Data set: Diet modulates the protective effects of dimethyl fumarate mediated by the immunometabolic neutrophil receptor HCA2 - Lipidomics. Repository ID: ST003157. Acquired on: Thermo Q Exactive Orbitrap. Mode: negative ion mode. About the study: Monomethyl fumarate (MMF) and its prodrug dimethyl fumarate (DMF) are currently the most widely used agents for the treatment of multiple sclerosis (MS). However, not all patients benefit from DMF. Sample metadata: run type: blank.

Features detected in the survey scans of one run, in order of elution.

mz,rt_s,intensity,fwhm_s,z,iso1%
711.839,1897,6.5e4,480,-,-
707.429,1897,3.7e4,61,-,-
1027.831,1897,3.5e4,312,-,-
684.747,1897,3.1e4,163,-,-
812.603,1897,2.9e4,73,-,-
688.742,1899,2.9e4,14,-,-
1215.802,1903,2.9e4,161,-,-
896.838,1906,2.9e4,32,-,-
1044.835,1907,2.9e4,72,-,-
1071.823,1914,3.3e4,87,-,-
1326.732,1914,3.0e4,94,-,-
1269.773,1915,3.4e4,43,1,86
902.838,1917,3.2e4,47,-,-
1038.817,1919,3.0e4,25,-,-
828.850,1921,3.4e4,33,-,-
735.461,1921,3.0e4,84,-,-
1272.759,1922,4.0e4,70,-,-
1202.782,1926,2.9e4,56,-,-
1337.757,1928,3.1e4,49,-,-
638.337,1930,4.3e4,184,-,-
1124.766,1930,3.1e4,44,-,-
1419.766,1930,2.9e4,23,-,-
728.473,1937,4.9e4,47,-,-
1215.802,1938,3.1e4,58,-,-
700.442,1941,6.1e4,402,-,-
816.553,1941,5.0e4,339,-,-
844.585,1941,4.2e4,99,-,-
823.735,1941,3.3e4,113,-,-
1095.818,1952,3.1e4,46,-,-
1134.795,1956,3.5e4,118,-,-
735.460,1959,3.3e4,125,-,-
908.859,1963,3.0e4,41,-,-
872.617,1964,3.4e4,278,-,-
695.402,1964,3.2e4,94,-,-
634.889,1968,3.6e4,22,-,-
702.877,1968,3.2e4,30,-,-
1394.718,1968,3.1e4,52,-,-
1408.731,1972,3.4e4,31,-,-
793.838,1976,3.1e4,28,-,-
1022.797,1981,3.0e4,133,-,-
